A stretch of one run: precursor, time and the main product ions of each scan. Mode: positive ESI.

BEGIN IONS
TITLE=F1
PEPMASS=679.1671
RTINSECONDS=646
117.096 100
621.421 97
447.296 95
389.255 93
665.448 85
563.381 81
433.280 81
460.306 77
505.338 76
402.263 75
489.324 75
431.284 74
175.137 74
467.315 72
491.323 71
409.274 70
438.290 68
375.240 64
380.250 59
607.407 58
549.365 56
373.243 48
518.347 46
313.202 43
233.179 42
496.337 40
157.128 39
99.086 39
525.357 37
186.129 36
677.418 36
547.368 36
489.828 35
END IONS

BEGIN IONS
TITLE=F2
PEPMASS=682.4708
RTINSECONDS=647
682.471 100
679.465 6
447.297 5
505.337 5
431.284 5
460.307 5
389.257 5
621.423 4
433.282 4
438.293 4
402.265 4
563.380 4
467.315 4
607.406 4
117.096 4
665.448 4
549.365 4
491.325 4
489.328 3
375.240 3
409.272 3
518.348 3
373.241 3
175.138 3
496.335 3
380.251 3
431.787 2
680.469 2
547.369 2
438.795 2
313.204 2
666.456 2
460.809 2
186.129 2
157.127 2
END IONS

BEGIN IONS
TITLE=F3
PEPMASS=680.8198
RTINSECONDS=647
117.096 100
447.297 94
505.339 87
433.281 78
563.381 75
621.423 70
607.406 69
665.447 69
491.323 66
389.254 65
175.138 65
460.305 65
549.365 61
438.292 60
402.264 59
431.285 57
409.272 56
467.313 53
375.239 52
373.245 46
489.325 46
496.335 44
518.349 43
233.180 42
157.127 41
99.086 39
547.367 36
186.129 34
115.081 33
380.251 32
END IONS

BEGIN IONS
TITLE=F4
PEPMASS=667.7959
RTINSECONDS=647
667.796 100
447.298 10
621.423 8
389.256 8
409.272 8
505.338 7
563.380 7
438.293 7
467.314 7
496.335 6
117.097 6
380.252 5
175.138 4
438.795 4
525.357 3
186.128 3
467.817 3
554.375 3
331.213 3
351.229 3
409.773 3
496.836 3
313.203 3
233.180 3
371.244 2
448.298 2
429.288 2
622.429 2
157.128 2
157.109 2
525.856 2
564.387 2
342.224 2
506.342 2
END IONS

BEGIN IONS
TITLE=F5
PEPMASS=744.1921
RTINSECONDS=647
117.096 100
175.138 63
447.296 55
737.512 54
679.464 49
439.282 49
740.498 47
563.381 44
740.836 44
505.340 43
741.172 41
739.491 41
621.422 37
115.081 37
99.086 36
438.291 36
410.264 35
449.275 35
497.327 34
157.126 33
409.271 33
467.312 32
468.305 32
389.255 31
526.346 31
233.179 30
391.235 29
681.443 29
565.357 29
507.316 29
555.371 28
380.247 27
584.388 26
133.091 26
741.503 25
467.815 24
END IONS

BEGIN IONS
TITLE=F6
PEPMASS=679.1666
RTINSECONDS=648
117.097 100
505.340 98
665.451 92
431.285 88
447.296 88
389.254 84
621.423 83
438.293 79
433.282 78
489.325 76
460.304 75
402.265 75
563.382 73
175.139 72
409.271 71
491.324 65
549.365 63
375.239 62
607.406 61
373.242 56
467.314 53
518.348 50
380.251 50
496.333 47
547.367 43
233.179 42
313.203 42
489.829 40
157.127 37
431.788 37
409.772 36
99.086 36
402.765 36
186.129 35
END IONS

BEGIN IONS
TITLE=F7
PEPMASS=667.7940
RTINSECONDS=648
667.794 100
621.422 8
447.297 8
505.339 8
438.291 8
389.254 8
409.270 7
563.380 7
467.312 7
496.334 6
380.249 6
117.096 6
525.355 4
175.138 4
496.835 3
313.202 3
438.794 3
622.425 3
467.814 3
371.245 3
186.129 3
409.774 3
351.230 3
554.376 3
506.341 3
233.179 3
331.213 3
564.382 2
448.301 2
157.109 2
380.751 2
525.857 2
342.224 2
583.396 2
END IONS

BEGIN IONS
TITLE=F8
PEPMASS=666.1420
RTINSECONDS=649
447.297 100
563.380 91
505.337 91
621.421 89
389.255 84
467.312 70
438.291 67
117.096 60
409.271 57
175.138 48
496.334 45
380.250 44
525.354 39
438.794 35
331.213 31
467.816 31
233.179 31
409.773 30
313.202 29
622.422 28
186.128 27
371.245 27
157.109 26
554.376 25
506.339 24
564.382 23
496.835 23
351.229 22
157.126 21
525.855 20
99.086 20
448.301 20
380.751 19
115.080 18
663.123 17
215.149 17
END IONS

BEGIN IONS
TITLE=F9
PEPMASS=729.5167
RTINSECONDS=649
117.096 100
447.296 77
175.137 74
726.492 74
621.421 67
157.127 64
417.269 63
679.462 60
563.379 59
438.290 58
504.331 58
505.337 56
446.290 51
405.251 50
726.157 48
389.253 48
233.179 48
533.353 47
475.310 47
695.457 47
409.271 45
521.332 44
99.086 43
496.334 42
388.248 41
463.290 40
467.313 39
579.379 38
591.393 38
115.081 37
87.050 37
726.829 36
133.090 35
637.422 35
562.373 33
665.447 32
END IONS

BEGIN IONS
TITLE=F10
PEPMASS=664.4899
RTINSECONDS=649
447.295 100
621.421 85
505.338 85
389.255 79
563.378 75
438.292 74
409.272 69
467.314 69
117.096 57
496.335 56
380.250 52
175.138 44
525.354 42
438.794 34
313.202 31
496.838 30
351.230 29
467.815 29
331.212 26
371.245 26
233.179 26
554.376 26
622.426 26
409.772 24
448.300 23
186.128 23
564.384 22
157.109 21
525.855 20
506.340 19
157.126 19
390.258 18
380.752 17
115.080 17
215.150 17
END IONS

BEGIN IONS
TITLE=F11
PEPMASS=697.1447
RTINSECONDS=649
697.146 100
695.234 10
117.096 9
693.710 8
694.978 7
505.341 6
453.296 6
695.484 6
447.296 6
679.465 6
693.462 6
693.962 6
389.254 6
621.421 6
99.086 5
424.275 5
409.273 5
175.137 5
467.314 5
438.289 5
563.382 4
482.314 4
477.307 4
460.301 4
682.208 3
535.348 3
361.224 3
87.050 3
496.327 3
681.956 3
489.322 3
115.081 3
433.279 3
453.799 3
540.359 3
467.815 3
END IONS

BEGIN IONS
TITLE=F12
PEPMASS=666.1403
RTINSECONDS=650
447.295 100
621.420 87
505.337 76
563.378 76
389.253 71
438.291 62
467.312 59
409.270 57
117.096 57
496.333 48
380.250 45
175.137 41
467.813 35
622.425 33
525.354 32
438.792 31
331.213 29
313.202 27
233.180 25
496.834 25
409.772 25
186.129 24
351.229 23
448.298 22
371.243 21
564.381 21
506.338 21
554.372 20
157.126 20
157.109 20
99.085 18
525.857 18
429.285 17
380.750 17
487.326 16
END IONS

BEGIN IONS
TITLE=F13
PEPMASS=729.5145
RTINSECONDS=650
117.096 100
175.137 83
505.335 79
679.464 69
447.296 68
563.379 63
446.290 60
389.252 57
475.308 57
157.127 57
621.417 55
504.330 53
405.247 52
409.269 52
695.457 49
463.290 48
417.266 47
233.179 46
438.290 43
726.158 41
637.415 41
521.334 40
726.492 37
467.314 37
186.129 36
496.332 35
533.353 35
388.244 34
579.371 34
491.319 33
562.368 33
99.085 32
133.090 31
726.826 29
504.832 29
371.243 29
END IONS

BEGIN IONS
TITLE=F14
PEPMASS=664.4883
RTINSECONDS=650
447.296 100
621.420 94
505.337 88
389.254 76
563.378 75
438.291 74
409.269 63
467.311 62
117.096 53
380.249 52
496.334 50
525.354 44
175.137 40
438.794 35
467.814 34
313.202 31
409.771 30
371.244 28
622.424 28
233.178 27
331.212 27
186.129 26
506.339 26
496.834 25
351.228 25
448.298 24
554.375 24
157.126 23
157.108 22
525.857 20
564.382 20
380.751 17
390.258 17
429.286 16
342.223 15
END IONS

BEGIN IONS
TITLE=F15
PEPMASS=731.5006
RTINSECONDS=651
731.502 100
447.294 7
446.286 7
563.380 7
438.292 6
475.307 6
117.096 6
679.462 6
504.330 6
389.252 6
505.336 5
621.422 5
417.268 5
409.272 5
533.352 5
388.245 5
467.310 5
175.137 5
695.458 5
157.127 4
405.250 4
380.249 4
504.833 4
99.085 4
637.414 4
562.372 4
591.397 4
463.289 3
496.331 3
475.811 3
579.374 3
521.332 3
409.775 3
431.285 3
438.792 3
359.225 3
END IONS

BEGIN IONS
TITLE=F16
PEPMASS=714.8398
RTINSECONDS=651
711.821 100
117.096 83
447.294 83
175.137 78
709.471 72
711.486 72
505.336 71
419.261 71
424.274 68
679.459 66
482.315 66
621.419 64
667.792 61
667.457 60
712.154 59
409.270 58
563.377 56
593.391 56
651.431 56
395.253 55
453.297 55
389.253 53
361.224 53
467.312 53
511.339 53
233.177 49
477.305 49
535.349 45
157.127 44
438.292 43
540.362 43
186.129 42
424.779 38
712.484 38
99.086 38
482.819 38
END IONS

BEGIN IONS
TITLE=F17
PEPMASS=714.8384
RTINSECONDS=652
117.096 100
711.819 96
621.419 91
447.294 83
563.378 82
679.464 79
175.138 79
419.264 78
424.275 78
482.317 76
651.430 74
505.339 74
453.296 74
709.473 72
389.255 69
395.253 65
711.484 64
477.306 64
438.292 63
535.350 61
496.334 60
593.391 59
233.180 59
511.336 59
157.126 58
467.313 58
667.789 57
667.460 56
409.271 54
380.249 49
99.086 48
712.150 48
540.360 47
361.223 46
712.483 45
366.235 43
END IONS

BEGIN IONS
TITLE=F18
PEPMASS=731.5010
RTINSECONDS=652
731.501 100
447.296 8
505.336 7
475.308 7
679.460 7
563.378 6
417.267 6
438.290 6
389.252 6
504.330 6
533.350 6
117.096 6
409.270 5
621.420 5
446.289 5
388.246 5
380.248 5
405.247 5
467.312 5
695.455 4
446.792 4
496.331 4
562.373 4
175.138 4
475.811 4
579.373 4
504.831 3
463.290 3
115.080 3
99.086 3
157.109 3
347.206 3
157.125 3
591.393 3
637.413 3
521.333 3
END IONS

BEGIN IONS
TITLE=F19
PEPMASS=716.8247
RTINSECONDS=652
716.826 100
447.294 7
117.096 7
453.297 7
482.316 6
621.418 6
424.276 6
679.463 6
438.291 6
709.470 6
511.338 6
563.378 6
380.249 6
505.335 6
389.252 6
467.313 5
409.270 5
419.264 5
395.254 5
651.429 5
175.137 5
496.333 5
477.306 5
361.221 4
540.356 4
157.127 4
482.821 4
366.231 4
438.792 4
99.085 4
525.355 4
535.348 4
313.200 4
593.388 4
511.841 4
424.777 3
END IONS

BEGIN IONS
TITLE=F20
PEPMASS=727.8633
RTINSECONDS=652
117.096 100
175.137 75
505.336 73
447.294 71
417.269 68
725.489 63
621.419 63
389.252 62
446.289 62
563.378 62
725.823 58
475.307 58
409.270 57
388.247 56
438.290 54
679.464 52
726.158 51
533.354 51
467.312 50
695.456 47
637.412 46
504.328 46
405.249 42
99.086 40
186.129 39
233.178 38
157.126 36
496.329 35
380.251 34
521.333 34
562.373 33
525.352 31
133.091 31
463.290 30
579.371 29
438.792 29
END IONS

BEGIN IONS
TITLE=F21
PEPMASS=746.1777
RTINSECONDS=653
746.176 100
447.294 11
117.095 8
468.303 8
381.239 8
439.278 7
438.291 7
737.506 7
380.248 7
563.376 7
679.461 7
409.269 6
175.137 6
389.255 6
497.325 6
505.336 6
497.824 6
621.416 6
410.263 6
555.365 5
526.344 5
99.086 5
467.311 5
468.804 5
525.854 5
496.331 5
525.352 5
681.442 5
186.128 4
613.403 4
157.126 4
233.178 4
467.814 4
391.234 4
739.483 4
738.505 4
END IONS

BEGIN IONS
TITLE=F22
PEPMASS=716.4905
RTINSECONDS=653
716.490 100
447.294 6
117.096 5
453.294 5
482.317 5
424.275 4
621.420 4
563.377 4
467.311 4
505.337 4
679.461 4
511.337 4
175.137 4
389.254 4
409.269 4
419.264 4
438.289 4
709.470 4
651.428 4
477.304 4
593.388 3
496.331 3
395.253 3
535.346 3
361.222 3
540.357 3
380.250 3
511.840 3
99.086 3
453.796 3
157.127 3
366.232 3
233.178 2
482.818 2
438.794 2
313.200 2
END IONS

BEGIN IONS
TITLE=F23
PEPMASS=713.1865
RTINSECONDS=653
424.274 100
117.095 93
447.295 83
679.461 80
389.253 77
482.317 76
505.335 76
651.428 75
175.137 73
467.311 72
621.419 71
709.471 70
409.269 70
453.294 69
438.289 69
563.375 69
419.263 67
477.307 64
395.254 63
535.344 59
540.357 59
380.248 55
511.335 54
361.221 52
366.232 52
569.382 51
593.390 50
525.352 49
157.127 48
711.483 47
453.799 47
233.178 46
496.327 45
667.793 43
115.081 42
511.840 41
END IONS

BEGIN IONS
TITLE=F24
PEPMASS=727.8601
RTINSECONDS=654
505.335 100
447.296 99
475.307 92
117.096 88
725.824 87
175.136 85
446.288 83
417.268 80
725.485 78
409.267 78
679.460 77
726.156 77
389.253 77
563.377 72
695.457 72
504.330 71
621.420 71
405.247 67
467.309 66
463.288 63
388.244 60
533.351 59
157.125 59
380.247 58
438.288 53
347.206 50
496.331 50
701.816 50
504.831 49
115.079 48
591.390 48
186.129 48
233.178 47
637.413 47
579.373 45
702.146 45
END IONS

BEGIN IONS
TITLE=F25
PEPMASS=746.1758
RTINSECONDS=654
746.176 100
447.294 8
175.137 7
438.287 7
468.302 7
439.280 7
621.418 7
679.457 6
409.269 6
117.096 6
505.333 6
737.501 6
739.490 6
391.233 6
389.254 5
497.326 5
563.377 5
410.258 5
496.329 5
525.350 5
555.365 5
526.346 5
380.249 5
186.127 5
467.309 5
381.243 4
99.085 4
681.441 4
439.782 4
584.388 4
497.833 4
157.129 4
526.843 3
507.316 3
449.278 3
564.378 3
END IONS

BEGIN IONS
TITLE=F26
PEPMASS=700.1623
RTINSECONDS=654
697.142 100
697.480 74
696.808 57
697.813 35
447.296 33
698.463 31
505.335 30
157.127 29
679.462 29
117.096 28
563.378 28
682.468 26
621.420 26
431.281 26
226.956 25
665.448 25
175.135 25
682.134 25
409.270 24
389.254 22
186.127 22
380.249 22
607.405 21
467.308 21
491.321 21
433.278 20
115.079 20
375.240 19
438.287 19
489.324 19
431.785 18
682.201 18
402.261 18
460.300 18
549.359 17
682.798 16
END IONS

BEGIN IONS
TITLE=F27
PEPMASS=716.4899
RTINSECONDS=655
716.490 100
117.096 5
424.275 5
447.294 5
453.295 5
679.459 4
621.417 4
505.336 4
482.315 4
511.338 4
419.263 4
709.474 4
540.357 4
395.254 4
563.378 4
409.270 4
438.290 4
467.311 3
389.251 3
477.307 3
651.430 3
593.389 3
175.137 3
380.249 3
511.838 3
366.232 3
496.332 3
482.817 2
361.220 2
99.085 2
525.354 2
467.810 2
535.344 2
157.126 2
680.462 2
438.793 2
END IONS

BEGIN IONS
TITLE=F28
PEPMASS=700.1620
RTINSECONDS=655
697.141 100
697.478 82
117.095 70
696.810 65
447.294 65
505.336 61
175.138 55
433.281 54
679.460 50
431.283 49
402.262 48
563.375 48
682.460 46
665.445 45
489.322 45
549.363 44
389.253 43
438.287 43
467.308 43
491.318 43
621.419 41
697.810 39
607.404 38
226.954 38
409.270 37
157.127 36
375.238 34
496.336 34
547.363 33
460.804 31
380.248 31
682.135 30
186.127 30
115.080 30
467.815 28
313.200 28
END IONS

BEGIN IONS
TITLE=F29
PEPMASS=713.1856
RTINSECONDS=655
117.096 100
447.296 97
482.316 89
453.296 83
424.272 82
175.136 80
409.268 76
679.460 75
505.335 73
709.473 72
395.253 72
389.252 71
563.377 70
419.264 67
511.338 67
621.419 64
467.312 62
651.428 60
477.303 57
540.358 54
366.233 53
380.249 53
438.289 52
535.344 51
593.392 51
233.179 49
453.797 49
496.331 45
361.223 40
431.281 39
525.353 38
482.818 37
511.837 36
313.200 36
157.126 36
569.376 35
END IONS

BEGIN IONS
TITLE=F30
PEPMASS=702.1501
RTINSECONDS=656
702.150 100
460.303 9
117.096 9
447.296 9
438.291 8
409.269 8
679.459 8
433.280 7
505.334 7
621.420 7
402.262 7
389.254 7
431.282 7
665.447 7
467.311 6
682.463 6
380.248 6
563.379 6
375.235 6
491.319 6
489.322 6
518.345 6
175.137 5
549.363 5
460.805 5
431.785 5
496.329 5
547.363 5
525.353 4
489.828 4
682.802 4
99.086 4
607.402 4
682.126 4
371.241 4
351.228 4
END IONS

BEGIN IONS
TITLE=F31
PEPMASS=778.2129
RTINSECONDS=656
117.096 100
774.854 84
775.194 75
175.138 59
774.516 52
157.126 51
775.526 43
233.177 42
389.252 40
99.085 39
115.080 39
438.286 35
447.293 34
548.355 34
679.462 34
87.049 32
621.413 30
563.375 29
737.502 28
775.865 28
505.336 27
725.468 26
490.310 26
667.425 26
607.404 26
461.294 25
388.248 24
489.325 24
409.270 24
432.269 24
177.120 23
186.129 22
381.242 22
446.287 22
519.333 22
403.256 21
END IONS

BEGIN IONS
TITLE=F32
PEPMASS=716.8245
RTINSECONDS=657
716.824 100
482.317 7
424.275 7
453.294 7
679.461 6
709.471 6
447.294 6
409.269 6
505.336 6
563.376 6
419.263 6
467.310 5
621.420 5
511.338 5
438.291 5
651.429 5
540.358 5
389.252 5
395.254 5
496.332 4
477.303 4
380.249 4
175.137 4
117.096 4
593.389 4
535.344 4
453.796 3
157.127 3
361.222 3
431.282 3
680.466 3
511.838 3
438.792 3
424.775 3
525.353 3
366.233 3
END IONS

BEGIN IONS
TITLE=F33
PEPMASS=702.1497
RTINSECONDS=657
702.149 100
447.295 9
438.291 8
679.464 8
402.261 8
505.337 8
409.269 8
117.095 7
489.325 7
460.304 7
431.283 7
433.281 7
467.311 7
389.255 6
380.249 6
563.379 6
496.334 5
665.444 5
621.417 5
607.405 5
518.347 5
549.362 5
373.240 5
491.320 5
175.137 5
375.238 4
431.785 4
547.363 4
157.127 4
680.465 4
489.827 4
467.813 3
525.354 3
186.129 3
682.466 3
99.086 3
END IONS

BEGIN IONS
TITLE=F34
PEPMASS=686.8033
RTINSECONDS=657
686.803 100
667.792 27
667.458 26
668.125 13
467.310 11
679.459 10
447.294 10
683.139 10
117.096 8
438.288 8
389.254 8
621.419 8
380.246 7
175.136 7
505.336 7
683.467 7
409.268 7
496.331 7
563.376 7
313.201 5
668.453 5
233.179 5
525.350 5
554.369 4
186.129 4
351.228 4
438.793 4
409.772 3
496.837 3
670.947 3
680.462 3
564.383 3
157.124 3
525.852 3
371.242 3
671.199 3
END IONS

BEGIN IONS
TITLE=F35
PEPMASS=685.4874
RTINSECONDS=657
682.465 100
682.801 59
682.134 50
683.137 25
682.204 19
667.459 18
447.295 13
667.793 12
505.338 12
679.459 11
683.471 11
621.418 11
682.704 11
438.291 10
389.253 9
175.137 9
467.311 8
117.096 8
563.375 8
681.954 7
380.248 7
668.127 7
409.270 7
496.333 6
682.957 6
438.791 5
186.128 5
554.375 5
467.813 5
409.773 4
525.352 4
496.836 4
680.461 4
233.177 4
622.422 4
87.050 4
END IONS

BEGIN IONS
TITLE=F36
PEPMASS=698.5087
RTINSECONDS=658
447.294 100
489.326 99
438.290 94
431.284 89
563.377 89
679.462 86
117.096 83
389.252 83
402.259 82
665.446 81
460.303 81
505.336 79
491.322 75
409.269 75
621.422 72
373.241 70
380.248 69
607.403 69
175.136 68
375.237 68
433.279 68
696.715 67
696.807 67
467.312 65
696.468 60
549.360 60
518.343 59
496.335 58
696.966 57
525.352 55
695.479 53
547.361 51
233.180 49
489.827 44
99.086 43
467.814 42
END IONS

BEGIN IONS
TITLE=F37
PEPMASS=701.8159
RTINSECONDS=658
701.815 100
447.294 6
460.302 6
431.283 5
505.336 5
117.095 5
679.458 5
438.289 5
467.311 5
621.419 5
433.278 4
409.270 4
563.379 4
665.446 4
389.252 4
489.325 4
402.262 4
496.332 4
607.404 4
175.137 4
491.321 4
518.347 3
549.362 3
380.250 3
375.237 3
547.366 3
373.241 3
460.806 3
525.352 3
99.086 2
233.179 2
157.127 2
496.832 2
467.813 2
489.828 2
186.128 2
END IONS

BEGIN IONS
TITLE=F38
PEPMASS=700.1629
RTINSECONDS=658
447.296 100
117.096 91
505.336 88
621.418 87
433.278 87
665.448 79
563.380 77
679.461 76
389.254 75
491.322 73
489.323 73
438.291 72
175.137 70
496.331 70
607.403 69
549.363 68
467.310 68
402.262 66
431.282 66
460.304 65
375.237 60
696.717 57
233.178 51
157.126 50
489.826 45
409.269 45
380.248 44
431.783 44
518.346 42
697.141 42
460.805 41
438.793 40
696.965 40
373.240 39
680.466 38
525.353 36
END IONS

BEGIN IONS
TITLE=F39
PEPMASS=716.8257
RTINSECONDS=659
716.825 100
424.275 7
117.096 6
453.298 6
482.317 6
447.296 5
679.460 5
438.291 5
621.420 5
505.335 5
511.338 5
709.469 5
395.256 5
389.254 4
467.313 4
477.304 4
563.377 4
419.263 4
409.270 4
540.360 4
496.333 4
361.224 4
651.433 4
535.346 4
175.137 3
482.817 3
453.796 3
511.840 3
380.250 3
569.376 3
460.302 3
366.234 3
489.323 3
593.386 3
525.356 3
402.260 3
END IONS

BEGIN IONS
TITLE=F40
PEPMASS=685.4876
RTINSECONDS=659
682.467 100
682.133 60
682.802 52
447.294 34
505.334 31
621.419 31
679.461 29
389.254 28
563.378 27
467.312 26
667.457 26
683.137 26
438.291 24
409.269 23
682.207 22
117.096 22
175.137 22
496.332 17
380.249 16
667.791 16
681.951 14
525.353 14
233.177 13
467.811 13
351.229 12
496.835 12
371.243 11
409.773 11
680.465 11
683.467 11
682.709 11
186.127 11
438.793 11
313.202 10
554.374 10
506.340 9
END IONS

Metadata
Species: Mus musculus
MS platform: impact
Treatment: Trypanosoma cruzi infection (CL+Luc)
Method: LC-MS C18 positive ESI, maXis Impact
Material: feces
Health: Chagas disease (infected)
Latitude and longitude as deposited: 32.84 N, 117.26 W
Infection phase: post
Time: day 35 post-infection
Extract: 50% methanol
